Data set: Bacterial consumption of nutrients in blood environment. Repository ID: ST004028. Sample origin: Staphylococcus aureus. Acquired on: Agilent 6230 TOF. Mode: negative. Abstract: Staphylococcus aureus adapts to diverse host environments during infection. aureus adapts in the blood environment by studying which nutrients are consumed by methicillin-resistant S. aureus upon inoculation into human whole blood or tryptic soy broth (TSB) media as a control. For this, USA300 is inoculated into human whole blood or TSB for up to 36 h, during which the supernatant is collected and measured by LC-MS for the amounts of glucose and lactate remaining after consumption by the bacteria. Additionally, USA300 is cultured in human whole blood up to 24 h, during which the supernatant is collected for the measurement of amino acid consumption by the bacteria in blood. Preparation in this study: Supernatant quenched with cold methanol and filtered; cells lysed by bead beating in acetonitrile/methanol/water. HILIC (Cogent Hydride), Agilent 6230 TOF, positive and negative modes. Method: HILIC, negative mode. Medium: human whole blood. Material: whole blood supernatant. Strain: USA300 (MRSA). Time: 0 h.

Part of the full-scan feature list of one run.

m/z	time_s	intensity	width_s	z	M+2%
504.172	52	5.3e5	14	1	-
490.156	52	1.5e5	14	1	17
239.759	52	4.5e4	24	-	-
398.080	54	1.5e5	10	1	-
396.083	54	1.3e5	10	-	-
999.920	55	5.6e4	24	1	98
124.982	56	4.8e5	17	-	-
982.989	57	2.2e5	14	1	-
675.412	58	4.6e5	9	1	65
595.491	58	3.7e5	10	1	13
593.474	58	3.3e5	10	1	-
673.399	58	2.9e5	9	1	-
126.947	58	2.8e5	9	-	-
539.428	58	2.2e5	10	1	-
527.268	58	1.6e5	9	1	-
655.387	58	1.3e5	10	1	-
591.458	58	1.2e5	9	1	-
671.386	58	1.1e5	10	1	-
575.460	58	1.0e5	9	-	-
153.017	58	9.8e4	7	-	-
647.383	58	9.3e4	8	1	-
649.391	58	8.6e4	9	1	-
573.446	58	8.6e4	10	1	-
567.458	58	7.9e4	10	1	-
653.385	58	7.8e4	7	1	-
529.353	58	7.7e4	10	1	-
519.394	58	7.1e4	9	-	-
445.325	58	5.8e4	9	-	-
629.443	58	5.5e4	12	1	-
555.380	58	5.3e4	9	1	-
209.806	58	4.4e4	4	-	-
583.321	58	4.4e4	5	-	-
613.449	58	4.3e4	7	1	82
161.984	59	6.1e5	8	1	6
619.351	59	2.9e5	9	1	69
545.279	59	2.0e5	9	1	-
547.291	59	1.9e5	9	1	-
271.989	59	1.8e5	10	-	-
617.339	59	1.6e5	9	1	-
159.970	59	1.5e5	11	-	-
529.276	59	1.4e5	9	1	-
657.398	59	1.3e5	10	1	-
543.270	59	1.3e5	9	1	-
563.289	59	1.2e5	8	1	-
573.307	59	1.1e5	9	1	-
599.324	59	1.1e5	9	1	-
601.338	59	1.1e5	9	1	-
549.300	59	1.1e5	9	1	-
256.876	59	1.0e5	9	-	-
525.256	59	9.9e4	9	1	-
591.322	59	9.8e4	9	1	74
571.298	59	9.8e4	9	1	-
254.879	59	9.5e4	9	-	-
503.335	59	9.4e4	11	-	-
575.320	59	9.3e4	9	1	61
637.380	59	8.7e4	10	1	92
465.354	59	8.7e4	8	-	-
519.278	59	8.6e4	5	-	-
463.340	59	8.5e4	8	1	-
565.298	59	8.4e4	8	1	39
597.317	59	8.0e4	9	1	-
531.284	59	7.9e4	9	-	-
603.352	59	7.9e4	9	1	-
659.409	59	7.4e4	10	1	46
254.980	59	7.3e4	17	-	-
541.261	59	7.0e4	10	-	-
511.386	59	7.0e4	8	1	-
589.306	59	6.9e4	9	1	-
517.265	59	6.9e4	8	-	-
521.293	59	6.6e4	10	1	63
615.326	59	6.6e4	8	-	-
467.365	59	6.4e4	8	-	-
517.382	59	6.3e4	8	1	-
575.393	59	6.2e4	8	1	54
471.206	59	6.1e4	8	-	-
538.415	59	6.0e4	9	-	-
531.367	59	5.8e4	10	-	-
629.368	59	5.8e4	8	-	-
461.334	59	5.7e4	10	-	-
473.211	59	5.6e4	7	-	-
539.266	59	5.6e4	8	1	-
573.374	59	5.6e4	8	-	-
525.325	59	5.5e4	6	-	-
535.270	59	5.3e4	10	1	-
535.393	59	5.2e4	9	-	-
569.291	59	5.0e4	9	-	-
587.298	59	4.9e4	8	-	-
445.189	59	4.8e4	7	-	-
515.263	59	4.8e4	5	-	-
645.372	59	4.8e4	9	1	-
401.241	59	4.6e4	8	-	-
533.375	59	4.5e4	8	1	-
537.276	59	4.4e4	8	-	-
78.918	60	9.0e5	22	-	-
80.916	60	8.7e5	23	-	-
178.898	60	2.2e5	10	-	-
176.900	60	2.1e5	10	-	-
289.994	60	1.5e5	7	-	-
174.838	60	1.0e5	15	-	-
287.995	60	8.1e4	8	-	-
